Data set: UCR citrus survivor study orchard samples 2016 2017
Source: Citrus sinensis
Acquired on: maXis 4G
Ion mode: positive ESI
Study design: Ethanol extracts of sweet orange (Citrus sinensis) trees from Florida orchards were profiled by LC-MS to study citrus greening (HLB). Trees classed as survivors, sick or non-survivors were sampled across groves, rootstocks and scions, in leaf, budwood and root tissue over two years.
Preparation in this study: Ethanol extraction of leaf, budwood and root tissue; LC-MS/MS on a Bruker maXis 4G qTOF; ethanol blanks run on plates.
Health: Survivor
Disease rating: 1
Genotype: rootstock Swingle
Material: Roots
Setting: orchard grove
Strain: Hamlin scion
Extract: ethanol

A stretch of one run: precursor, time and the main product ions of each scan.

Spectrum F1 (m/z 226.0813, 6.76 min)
224.0775 59
214.0538 42
213.0555 47
212.0725 68
203.0627 100
202.0441 58
187.0386 54
186.0236 43
175.0414 76
159.0390 70

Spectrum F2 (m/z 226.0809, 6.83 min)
213.0565 66
211.0753 38
201.0900 29
189.0562 31
187.0415 87
185.0542 20
175.0406 100
173.0612 20
145.0569 22
133.0687 21

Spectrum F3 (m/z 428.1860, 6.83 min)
428.1874 55
306.0802 13
266.1637 7
241.1462 6
213.0484 9
210.0903 7
201.1136 6
200.1065 100
198.0847 6
185.0849 6

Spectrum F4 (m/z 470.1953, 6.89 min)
470.2001 33
391.2268 18
259.0962 25
242.1175 25
229.0898 26
228.1030 100
227.0743 18
203.0697 18
189.0537 54
175.0394 35

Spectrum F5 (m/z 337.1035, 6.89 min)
337.1046 100
335.2700 5
335.2206 5
335.1266 91
314.0373 5
239.0735 5
233.1046 5
229.0216 5
202.0905 5
197.1126 4

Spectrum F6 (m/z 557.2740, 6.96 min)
557.2747 100
455.2042 27
419.1852 15
411.2158 16
397.1626 12
395.1882 37
393.2061 27
379.1521 10
353.1740 23
161.0603 43

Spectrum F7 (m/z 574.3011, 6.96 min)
574.2928 24
571.2590 27
558.2853 24
557.2704 100
455.2067 66
437.1935 22
395.1867 28
393.2014 29
353.1744 21
302.0990 19

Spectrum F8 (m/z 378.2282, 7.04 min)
376.0814 3
354.1382 6
353.1369 32
336.1286 24
335.1275 100
333.1642 5
257.0815 6
231.0978 14
189.0544 10
153.0892 3

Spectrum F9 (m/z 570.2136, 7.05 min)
570.2139 91
497.2085 15
338.1028 32
314.1473 18
313.1443 100
310.1105 16
288.0865 12
259.0991 32
258.0878 12
257.0807 69

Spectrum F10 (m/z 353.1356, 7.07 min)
335.1232 18
324.0877 25
322.1003 16
308.0942 16
257.0852 14
218.1185 33
190.0570 14
161.0967 45
152.0666 16
134.0597 100

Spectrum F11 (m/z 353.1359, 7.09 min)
317.1086 6
280.0679 8
218.1167 39
205.0865 18
187.0770 9
172.1144 8
161.0972 34
152.0700 20
134.0594 100
119.0492 12

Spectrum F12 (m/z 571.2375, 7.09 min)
314.1450 17
313.2747 11
313.1432 100
310.1090 12
289.0920 13
288.0851 28
286.0679 15
268.1687 16
259.0961 29
257.0811 83

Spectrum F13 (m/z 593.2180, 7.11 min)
364.1963 30
363.2017 100
351.1192 28
335.1324 94
329.1376 46
295.0622 27
281.0830 42
273.0797 29
261.1804 26
143.0135 44

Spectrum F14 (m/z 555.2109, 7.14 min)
555.2125 79
553.3527 13
553.2419 12
313.1354 11
310.1075 18
275.0788 10
274.0710 35
272.0536 100
244.0621 30
181.0865 10

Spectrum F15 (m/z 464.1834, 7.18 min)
464.1801 100
358.1848 5
267.0846 11
266.0858 15
265.0839 72
229.0872 6
222.0900 18
167.0263 5
134.0593 5
109.1001 5

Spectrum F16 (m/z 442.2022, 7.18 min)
440.1400 3
320.0905 11
302.0796 3
257.0790 4
201.1124 11
200.1066 100
194.0972 3
172.1100 4
158.0585 7
130.0609 3

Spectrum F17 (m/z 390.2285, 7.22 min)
388.1795 12
378.1372 13
345.1656 77
244.1297 30
244.1066 10
243.1025 100
201.0546 20
190.0505 10
189.0533 31
176.0723 66

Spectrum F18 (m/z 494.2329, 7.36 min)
494.2310 100
477.2202 13
476.2188 50
460.1844 16
422.1784 22
266.1526 29
260.1391 13
224.1441 21
213.0546 55
208.1108 14

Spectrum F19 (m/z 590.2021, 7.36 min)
590.2009 100
451.3197 3
338.1003 9
325.1275 7
324.1233 53
311.1135 4
310.1081 8
308.0926 5
294.0750 5
233.0847 3

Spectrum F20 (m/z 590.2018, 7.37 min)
590.2015 100
544.1588 5
338.1039 6
325.1257 11
324.1218 48
310.1075 7
308.0937 6
306.1092 3
294.0774 5
268.0606 3

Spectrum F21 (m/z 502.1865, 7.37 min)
502.1862 100
484.1758 7
381.2796 5
287.0740 17
286.0717 75
259.0805 6
258.0757 58
243.0523 5
242.2849 6
215.0568 6

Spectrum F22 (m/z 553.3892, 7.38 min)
553.3932 57
497.1393 17
496.1378 60
451.3204 14
433.3130 13
325.1253 16
324.1236 100
258.0734 34
239.0677 11
147.1152 11

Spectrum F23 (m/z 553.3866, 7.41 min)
553.3882 100
535.3811 20
496.1407 28
452.3238 19
451.3197 36
433.3107 34
324.1229 96
258.0766 21
250.1564 29
239.0708 19

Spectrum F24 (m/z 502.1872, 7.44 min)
502.1854 100
499.2108 12
485.1962 16
457.1681 29
287.0777 12
286.0706 70
258.0750 56
242.2867 22
203.0725 12
189.0499 18

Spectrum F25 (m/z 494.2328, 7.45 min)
494.2333 100
476.2220 73
420.1557 16
266.1515 75
248.1420 77
238.1572 43
233.1239 23
232.1109 16
229.0908 23
213.0564 31

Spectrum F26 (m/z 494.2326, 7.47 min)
494.2320 62
492.2103 28
476.2238 73
267.1609 27
266.1545 83
250.1585 79
248.1415 100
235.1360 27
233.1229 27
196.1135 29

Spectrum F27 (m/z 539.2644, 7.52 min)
539.2616 85
437.1881 23
313.1421 100
281.0795 27
273.0621 23
272.0554 80
257.0859 22
253.0877 28
244.0575 54
171.0801 24

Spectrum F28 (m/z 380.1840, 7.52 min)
380.1802 83
319.0842 9
316.1913 12
302.1231 9
257.1422 14
256.1334 100
246.0856 18
226.0803 12
224.1094 21
184.0602 10

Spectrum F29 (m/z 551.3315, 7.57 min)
551.3340 100
548.2471 9
492.3167 9
491.3119 16
269.1713 15
268.1690 83
266.1537 16
212.1083 21
200.1062 13
198.1277 14

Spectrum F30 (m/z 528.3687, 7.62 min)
528.3739 53
526.2612 23
525.2748 13
508.2434 8
451.3255 14
440.1931 11
438.2066 12
243.1214 26
242.1173 100
212.0717 7

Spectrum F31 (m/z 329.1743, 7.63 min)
327.1613 100
297.1115 14
285.1087 18
273.1139 71
271.0939 40
241.0847 14
217.0512 60
189.0567 18
187.0393 29
149.0602 23

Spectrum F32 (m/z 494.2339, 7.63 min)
494.2363 70
478.2383 22
477.2270 15
476.2198 100
421.1738 15
268.1669 16
266.1543 24
250.1609 20
235.1336 15
184.1128 16

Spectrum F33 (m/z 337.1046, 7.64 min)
337.1056 100
335.2617 13
335.1298 9
306.6827 11
223.0397 8
218.1039 7
216.0259 9
190.9719 7
177.0456 15
145.0671 10

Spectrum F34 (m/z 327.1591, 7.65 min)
327.1547 100
325.1227 21
272.0968 11
271.1045 37
256.0753 11
249.1466 11
241.0529 13
239.0691 31
217.0508 37
212.0905 17

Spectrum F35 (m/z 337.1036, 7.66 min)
337.1074 100
335.2553 11
315.1960 9
307.1974 11
306.1816 11
303.0090 8
251.1639 9
237.1396 11
135.0816 9
131.0805 8

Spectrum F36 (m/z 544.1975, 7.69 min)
544.1969 75
489.1407 18
488.1352 100
484.2059 16
456.1086 23
439.1935 19
368.1490 58
314.1008 30
242.1156 17
189.0548 22

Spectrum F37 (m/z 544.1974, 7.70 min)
544.1978 89
489.1356 19
488.1339 100
484.2127 23
439.1870 21
368.1487 72
314.0997 31
243.1026 21
242.1159 23
189.0544 32

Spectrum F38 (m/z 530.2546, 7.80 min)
530.2587 9
486.2003 28
485.1962 92
284.1372 6
283.1320 26
255.1041 9
203.0718 21
190.0601 12
189.0544 100
131.0497 7

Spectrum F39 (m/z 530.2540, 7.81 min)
530.2502 10
487.1846 8
486.2014 26
485.1967 100
283.1317 29
255.1035 14
203.0702 31
190.0585 14
189.0550 97
131.0498 14

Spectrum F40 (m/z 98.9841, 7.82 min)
98.9842 100
87.0031 5

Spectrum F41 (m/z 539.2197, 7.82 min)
539.2196 97
522.2189 10
521.2057 29
274.0716 22
273.0612 15
272.0557 100
250.1594 22
245.0652 7
244.0610 55
234.1273 17

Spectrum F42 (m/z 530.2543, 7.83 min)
530.2507 10
487.2063 9
486.1962 44
485.1960 100
283.1373 10
255.1010 13
203.0708 50
190.0600 9
189.0547 88
131.0498 8

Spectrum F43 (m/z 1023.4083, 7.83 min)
541.2161 8
540.2221 37
539.2190 100
522.2139 7
521.2066 25
507.1796 16
485.2011 7
481.1774 11
273.0588 8
272.0543 48

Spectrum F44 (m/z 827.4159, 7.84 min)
554.2034 6
553.2016 8
518.2263 10
509.1838 13
508.1825 47
507.1783 100
506.1613 6
505.2553 6
485.1879 6
265.0871 23

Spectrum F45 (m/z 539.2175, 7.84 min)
539.2176 100
522.2109 7
521.2100 17
274.0733 14
273.0571 12
272.0552 91
250.1597 13
245.0677 6
244.0612 36
234.1278 10

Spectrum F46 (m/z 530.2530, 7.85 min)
530.2563 12
528.1615 43
486.1976 45
485.1954 98
286.0716 36
283.1331 20
258.0776 14
229.0872 15
203.0718 29
189.0555 100

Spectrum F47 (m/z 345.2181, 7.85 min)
345.2166 100
333.1295 8
296.1491 8
285.0349 8
259.0562 7
242.0954 7
233.0822 14
212.9402 7
120.9680 27
105.0338 8

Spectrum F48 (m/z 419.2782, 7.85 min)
419.2731 100
410.1823 6
399.1094 8
385.1189 6
374.0812 7
325.9922 5
314.2315 6
215.1508 5
161.1274 13
107.0858 5

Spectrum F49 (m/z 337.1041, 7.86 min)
337.1031 100
335.1244 38
335.0847 10
306.6862 8
290.0786 6
223.0883 6
214.0639 6
213.1129 9
123.1186 8
98.9822 12

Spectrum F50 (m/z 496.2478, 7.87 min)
496.2468 100
479.2458 43
478.2392 95
368.1126 33
300.0639 37
268.1693 61
266.1566 38
245.0750 39
234.1280 50
186.0904 44

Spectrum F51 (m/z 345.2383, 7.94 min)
345.2365 84
261.1824 20
244.1736 14
243.1708 100
203.1813 12
183.1006 17
163.1496 12
125.0566 65
107.0888 11
81.0314 59

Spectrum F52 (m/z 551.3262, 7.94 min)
551.3307 22
533.3157 21
269.1712 13
268.1704 100
266.1565 13
250.1599 17
212.1065 15
198.1285 12
182.0989 12
181.0850 10

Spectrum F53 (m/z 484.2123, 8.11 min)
484.2106 40
428.1469 15
337.2773 7
243.1171 17
242.1179 100
229.0847 15
224.1071 7
200.0662 9
189.0576 11
131.0513 5

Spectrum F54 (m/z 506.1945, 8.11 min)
506.1934 100
477.1440 7
266.1550 38
266.0888 11
265.0832 47
264.0999 8
259.0917 7
238.1584 14
223.1360 11
208.1147 6

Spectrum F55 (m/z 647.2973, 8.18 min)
351.1469 5
350.1438 20
350.0999 2
349.1426 100
346.2436 6
345.2364 7
322.1495 8
321.1482 38
321.1013 3
175.0396 3

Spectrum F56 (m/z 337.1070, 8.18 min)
337.1073 100
335.1281 7
324.1245 7
315.1079 9
309.0905 7
308.0900 8
305.0841 6
293.0687 6
249.0567 6
177.0467 6

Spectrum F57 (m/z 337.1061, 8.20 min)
337.1069 100
335.0482 9
322.1053 9
306.1009 11
292.8315 7
282.0752 6
280.1097 6
165.0914 6
163.1481 8
135.1158 11

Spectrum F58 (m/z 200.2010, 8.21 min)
200.2035 100
185.0473 7
176.9992 9
176.9740 19
176.0396 8
158.9100 7
117.0698 9
114.9752 19
95.0851 7
84.0714 8

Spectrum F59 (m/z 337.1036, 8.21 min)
337.1023 100
323.1166 14
316.1052 9
309.1068 9
296.0520 8
295.1197 12
284.0922 15
229.0540 9
181.0439 9
107.0850 12

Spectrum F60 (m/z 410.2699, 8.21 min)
410.2665 66
366.9987 12
300.0981 12
248.1269 49
180.0644 100
164.0712 40
162.0555 12
161.1325 84
121.0303 45
86.0222 17
